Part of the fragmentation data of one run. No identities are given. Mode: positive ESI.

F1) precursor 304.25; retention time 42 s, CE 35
175.09:14 199.07:14 212.23:21 227.28:11 243.12:30 244.09:10 245.16:69 247.09:11 257.40:11 259.11:22 261.08:15 262.03:12 262.94:14 271.12:20 273.11:34 285.22:29 286.16:25 287.02:100

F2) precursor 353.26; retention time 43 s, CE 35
217.02:20 275.05:49 276.95:16 279.21:17 282.21:25 285.07:28 293.07:42 295.26:16 307.10:57 307.88:15 311.13:32 317.25:27 320.02:15 321.22:33 324.68:19 325.46:15 334.25:19 335.23:100

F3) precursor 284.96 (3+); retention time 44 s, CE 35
83.96:10 124.90:25 160.92:17 187.02:13 217.00:23 222.91:84 224.05:15 225.08:24 239.12:21 242.28:17 243.10:39 249.31:9 252.42:12 253.15:37 266.27:100 267.16:74 268.20:11 271.08:17

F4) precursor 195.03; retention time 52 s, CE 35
88.95:9 116.75:100 117.89:4 132.95:9 134.71:33 137.95:3 148.73:5 151.00:3 152.31:3 152.93:12 158.87:4 163.00:20 167.05:20 176.16:3 177.10:16 195.05:3

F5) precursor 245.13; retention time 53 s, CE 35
171.07:50 175.04:21 176.88:27 185.01:100 186.98:28 189.12:20 198.96:46 200.97:14 202.07:19 203.05:91 209.15:16 212.42:21 213.20:46 226.43:40 227.18:73 228.15:21 230.94:19 244.80:19

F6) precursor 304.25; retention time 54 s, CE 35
174.91:10 199.10:11 212.24:25 213.09:6 236.79:8 243.11:22 244.15:10 245.09:43 256.92:13 259.09:25 261.05:21 262.86:24 269.30:6 271.12:20 273.27:59 275.43:6 285.16:27 286.87:100

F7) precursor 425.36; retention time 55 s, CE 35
127.01:7 155.00:55 281.00:100 288.95:98 299.30:5 311.38:7 323.40:7 336.37:6 356.98:36 365.23:24 366.15:14 378.31:7 379.10:18 380.08:6 382.44:6 394.52:6 396.46:7 406.91:16

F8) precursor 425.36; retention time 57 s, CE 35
126.91:12 154.98:67 280.45:30 281.10:93 288.96:100 299.10:10 335.28:8 339.33:9 356.86:44 365.26:56 366.21:9 379.27:23 380.19:9 381.13:9 382.23:9 406.82:19 407.60:13 408.67:10

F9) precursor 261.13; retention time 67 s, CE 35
80.79:10 128.92:7 134.07:15 134.83:100 184.97:11 185.93:22 187.00:6 192.02:7 200.95:10 202.96:49 204.09:8 204.94:7 217.19:6 218.06:7 224.96:12 228.97:76 243.06:14 261.24:12

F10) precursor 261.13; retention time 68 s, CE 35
80.80:7 133.86:12 134.92:100 184.98:8 186.03:13 192.02:13 193.09:5 201.06:8 202.93:21 204.24:5 205.03:4 217.15:4 218.13:5 224.99:10 229.03:59 230.12:6 243.06:10 261.15:9

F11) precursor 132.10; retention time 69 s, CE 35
85.90:100 89.84:6

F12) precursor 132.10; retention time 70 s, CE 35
85.90:100 89.81:6

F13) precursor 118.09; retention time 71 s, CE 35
71.83:100 117.91:2

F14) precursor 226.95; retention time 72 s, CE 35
90.81:10 158.82:100 166.95:6

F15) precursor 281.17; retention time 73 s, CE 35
148.96:15 150.00:24 165.97:24 169.86:22 193.00:15 204.94:23 205.93:43 207.08:30 212.96:16 220.83:100 223.04:19 224.93:44 234.48:15 235.09:46 249.16:23 250.16:57 262.15:59 263.15:23

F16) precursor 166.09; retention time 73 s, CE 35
119.88:100 120.90:2 148.91:4

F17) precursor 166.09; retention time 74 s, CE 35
119.90:100 120.93:2 148.99:5

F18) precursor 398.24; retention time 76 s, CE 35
260.86:12 261.97:2 270.98:100 272.07:7 313.26:3 315.19:6 329.15:15 330.12:8 331.04:2 365.29:3 382.32:7 383.32:11

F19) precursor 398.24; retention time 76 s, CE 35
134.82:2 261.01:10 262.94:3 270.90:100 271.98:7 313.19:2 315.17:13 316.13:2 329.10:14 330.08:13 330.96:4 336.97:3 339.19:3 351.09:4 365.31:3 382.27:17 383.36:18 384.40:3

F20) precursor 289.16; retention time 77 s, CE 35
151.89:13 152.89:24 153.95:100 162.05:28 176.09:64 196.05:56 220.20:22 220.89:55 227.08:14 229.10:42 231.08:49 243.11:15 245.14:15 255.13:37 257.09:44 258.98:12 270.21:15 271.13:29

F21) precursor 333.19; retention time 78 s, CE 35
134.91:11 206.95:21 211.91:31 216.85:100 264.95:35 266.00:8 272.46:10 273.19:55 274.11:12 275.15:63 276.20:10 287.08:26 289.14:25 300.05:9 301.15:49 302.20:10 304.83:8 315.25:15

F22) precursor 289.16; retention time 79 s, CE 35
152.92:8 153.94:100 161.98:20 175.90:27 195.93:47 199.01:8 220.18:15 220.91:35 227.02:16 229.06:27 231.08:40 243.07:10 245.18:17 255.06:27 257.16:39 258.17:13 270.34:22 271.13:31

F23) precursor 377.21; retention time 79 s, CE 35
209.07:23 210.05:8 219.12:4 260.91:4 275.19:9 276.31:2 292.29:13 293.23:63 294.24:13 302.18:100 303.25:19 317.18:3 319.21:4 345.24:3 358.25:15 359.24:5

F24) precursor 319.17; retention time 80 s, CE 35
183.09:21 190.94:17 192.11:10 197.96:9 202.93:81 250.27:19 250.96:62 258.23:16 259.00:15 260.23:22 261.01:61 272.13:12 274.12:9 275.20:9 287.19:100 288.15:10 300.17:17 301.21:16

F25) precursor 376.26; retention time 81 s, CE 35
209.08:23 210.02:8 219.09:5 275.18:10 292.22:12 293.19:66 294.26:10 302.18:100 303.22:18 315.21:5 345.21:2 358.27:15 359.32:4

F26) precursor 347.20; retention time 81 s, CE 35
209.99:15 211.07:13 227.02:15 257.16:8 259.16:8 278.95:8 286.45:11 287.15:100 288.18:28 289.17:89 290.29:11 301.14:16 303.27:9 311.13:9 315.08:54 317.20:9 328.00:8 329.28:28

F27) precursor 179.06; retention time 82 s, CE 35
58.85:3 102.90:17 116.92:6 118.92:100 119.90:9 120.86:3 122.88:2 133.01:11 135.11:3 135.95:3 136.98:9 146.98:6 149.97:6 150.99:8 152.01:5 160.21:5 161.03:20 178.94:23

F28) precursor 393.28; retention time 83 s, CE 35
376.31:100

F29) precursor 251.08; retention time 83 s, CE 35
93.97:5 115.90:100 116.89:3 129.91:3 132.04:3 157.97:6 174.94:2 178.95:3 190.91:4 232.99:6

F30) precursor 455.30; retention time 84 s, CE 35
376.32:100 398.31:5

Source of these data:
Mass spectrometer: Thermo LTQ XL
This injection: run type: pooled QC; material: Blood (plasma); chromatography: Reversed phase; Agilent Pursuit 5 C18 (150 x 2.1mm, 5um)
Title: Development of Novel Pancreatic Cancer Diagnostic Biomarkers via Lipidomic Profiling - Untargeted metabolomics in mice plasma
